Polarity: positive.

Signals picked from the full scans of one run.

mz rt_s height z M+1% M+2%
704.782 46 1.1e2 - - -
531.814 46 1.1e2 - - -
597.802 46 1.0e2 - - -
398.903 46 1.0e2 - - -
183.963 46 9.9e1 - - -
151.037 46 9.9e1 - - -
703.786 46 9.9e1 - - -
608.784 46 9.3e1 - - -
645.789 46 9.0e1 - - -
129.037 46 8.9e1 - - -
663.779 46 7.9e1 - - -
646.790 46 7.1e1 - - -
400.898 46 7.0e1 - - -
690.785 46 6.3e1 - - -
833.738 46 5.9e1 - - -
581.818 46 5.5e1 - - -
582.810 46 4.4e1 - - -
748.754 46 4.1e1 - - -
239.965 47 2.5e2 - - -
670.793 47 1.2e2 - - -
662.779 47 1.0e2 - - -
722.759 47 7.2e1 - - -
409.846 47 7.2e1 - - -
783.729 47 7.1e1 - - -
834.734 47 6.1e1 - - -
806.736 47 5.4e1 - - -
801.734 47 5.3e1 - - -
767.746 47 5.0e1 - - -
525.833 47 3.9e1 - - -
868.703 48 4.2e1 - - -
104.104 52 7.3e2 - - -
102.056 52 3.1e1 - - -
120.065 52 3.1e1 - - -
148.058 53 2.6e2 - - -
116.070 57 2.3e2 - - -
381.074 58 7.4e2 - - -
362.089 58 2.9e2 - - -
127.038 58 1.2e2 - - -
396.032 58 6.1e1 - - -
281.056 58 5.6e1 - - -
476.151 58 3.0e1 - - -
515.087 59 2.0e2 - - -
263.014 59 1.8e2 - - -
535.058 59 1.7e2 - - -
303.054 59 8.5e1 - - -
247.041 59 8.1e1 - - -
534.062 59 7.4e1 - - -
371.003 59 4.0e1 - - -
230.991 59 3.4e1 - - -
147.074 59 3.3e1 - - -
190.009 60 2.8e1 - - -
306.994 61 3.7e2 - - -
291.016 61 2.0e2 - - -
441.015 61 1.7e2 - - -
130.996 61 1.1e2 - - -
153.999 61 9.1e1 - - -
293.013 61 7.9e1 - - -
568.898 61 7.9e1 - - -
645.920 61 5.6e1 - - -
248.969 61 4.3e1 - - -
130.086 61 4.2e1 - - -
564.893 61 3.5e1 - - -
570.900 61 3.3e1 - - -
647.912 62 3.5e1 - - -
511.894 62 3.1e1 - - -
396.987 63 9.7e1 - - -
172.977 63 8.9e1 - - -
566.895 63 5.3e1 - - -
288.920 63 3.0e1 - - -
565.891 64 4.9e1 - - -
448.861 64 4.5e1 - - -
654.935 64 2.9e1 - - -
185.970 65 4.1e1 - - -
583.876 66 4.0e1 - - -
250.966 66 3.6e1 - - -
172.974 67 8.1e1 - - -
450.850 67 5.8e1 - - -
451.850 67 4.4e1 - - -
449.854 67 4.4e1 - - -
567.902 67 3.8e1 - - -
458.992 67 3.8e1 - - -
585.870 67 3.2e1 - - -
277.970 68 2.7e2 - - -
321.960 68 1.7e2 - - -
322.969 68 1.3e2 - - -
328.959 68 9.9e1 - - -
317.965 68 9.4e1 - - -
452.849 68 6.1e1 1 34 69
584.868 68 5.1e1 - - -
583.869 68 4.1e1 - - -
238.949 68 4.0e1 - - -
139.994 68 3.7e1 - - -
458.984 68 3.1e1 - - -
324.966 69 9.5e2 1 12 45
231.973 69 2.4e2 - - -
586.865 69 5.1e1 - - -
582.866 69 3.4e1 - - -
229.960 70 7.6e1 - - -
233.965 71 1.0e2 - - -
236.953 71 1.0e2 - - -
